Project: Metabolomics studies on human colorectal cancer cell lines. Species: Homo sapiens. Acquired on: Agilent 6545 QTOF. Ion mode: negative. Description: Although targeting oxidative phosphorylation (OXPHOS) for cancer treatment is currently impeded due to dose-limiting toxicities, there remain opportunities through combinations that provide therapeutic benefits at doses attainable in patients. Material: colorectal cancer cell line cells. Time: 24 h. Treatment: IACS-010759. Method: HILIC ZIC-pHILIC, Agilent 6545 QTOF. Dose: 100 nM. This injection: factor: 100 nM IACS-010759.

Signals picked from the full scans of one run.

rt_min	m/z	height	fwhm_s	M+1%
29.56	280.903	2.2e3	20	-
29.59	116.929	2.2e3	5	-
29.61	694.983	2.1e3	5	-
29.62	189.031	2.5e3	5	-
29.62	262.988	2.2e3	5	-
29.63	787.212	2.6e3	11	-
29.64	527.069	3.4e3	11	-
29.64	344.063	3.3e3	9	-
29.64	594.990	3.2e3	7	-
29.65	247.463	6.8e3	7	-
29.68	494.993	5.7e3	16	-
29.68	670.123	2.9e3	6	-
29.68	254.015	2.6e3	9	-
29.68	335.038	2.5e3	5	-
29.69	430.996	2.9e3	25	-
29.69	716.603	2.2e3	21	-
29.73	224.020	2.5e3	22	-
29.73	388.990	2.4e3	14	-
29.74	528.068	2.1e3	10	-
29.75	634.100	2.3e3	6	-
29.77	111.013	3.1e3	66	-
29.79	329.114	2.9e3	28	-
29.81	344.999	5.1e3	37	-
29.82	416.112	2.7e3	13	-
29.82	254.001	2.2e3	5	-
29.83	436.110	6.6e3	5	-
29.83	335.036	2.7e3	7	-
29.83	438.989	2.1e3	28	-
29.84	787.181	4.8e3	72	-
29.84	288.995	2.5e3	17	-
29.86	560.900	4.7e3	5	-
29.86	373.104	2.7e3	14	-
29.86	295.003	2.3e3	16	-
29.87	716.602	2.2e3	6	-
29.87	312.192	2.1e3	18	-
29.88	418.099	5.2e3	8	-
29.88	223.188	2.3e3	22	-
29.90	594.963	6.6e3	99	-
29.91	241.000	2.6e3	16	-
29.91	245.004	2.2e3	10	-
29.92	280.903	2.1e3	33	-
29.93	494.994	6.4e3	6	-
29.93	744.953	4.5e3	123	-
29.95	269.013	2.4e3	61	-
29.95	379.908	2.2e3	22	-
29.95	238.127	2.1e3	33	-
29.97	527.070	3.0e3	5	-
29.98	343.055	2.1e3	9	-
29.99	498.978	6.2e3	16	-
29.99	247.455	5.9e3	4	-
29.99	604.114	4.9e3	89	-
30.00	268.009	6.5e3	118	-
30.00	268.029	3.6e3	131	-
30.01	436.110	6.8e3	5	24
30.01	398.066	2.1e3	5	-
30.05	788.181	3.1e3	70	-
30.06	391.096	2.7e3	6	-
30.07	545.968	2.2e3	49	-
30.08	444.996	7.5e3	32	-
30.08	538.985	2.6e3	11	-
30.10	247.453	6.0e3	14	-
30.12	694.957	4.5e3	134	-
30.12	295.002	2.3e3	7	-
30.14	418.099	5.5e3	9	-
30.15	436.110	6.5e3	3	-
30.15	284.267	2.7e3	67	-
30.16	433.092	2.2e3	29	-
30.17	247.460	5.7e3	9	-
30.18	254.002	2.5e3	6	-
30.18	438.989	2.2e3	4	-
30.21	197.958	2.4e3	32	-
30.23	391.093	3.9e3	115	-
30.23	605.109	3.1e3	66	-
30.23	238.127	2.2e3	11	-
30.24	234.956	2.8e3	27	-
30.25	267.161	9.8e3	6	-
30.25	322.976	4.7e3	4	-
30.25	116.930	4.6e3	7	-
30.25	188.982	4.6e3	4	-
30.25	93.034	4.4e3	7	-
30.25	272.980	2.8e3	3	-
30.25	93.047	2.7e3	3	-
30.25	308.149	2.5e3	42	-
30.25	92.996	2.4e3	3	-
30.26	144.060	1.0e4	4	-
30.26	131.006	1.0e4	4	-
30.26	245.004	9.4e3	3	-
30.26	223.188	7.7e3	4	-
30.26	195.005	6.4e3	4	-
30.26	238.997	5.8e3	3	-
30.26	194.922	5.6e3	6	-
30.26	430.996	4.4e3	9	-
30.26	480.970	4.3e3	53	-
30.26	390.983	3.2e3	5	-
30.26	422.970	3.1e3	3	-
30.26	240.997	2.6e3	26	-
30.26	242.981	2.6e3	19	-
30.26	788.940	2.5e3	3	-
30.26	264.161	2.2e3	19	-
30.27	638.953	1.0e4	5	-
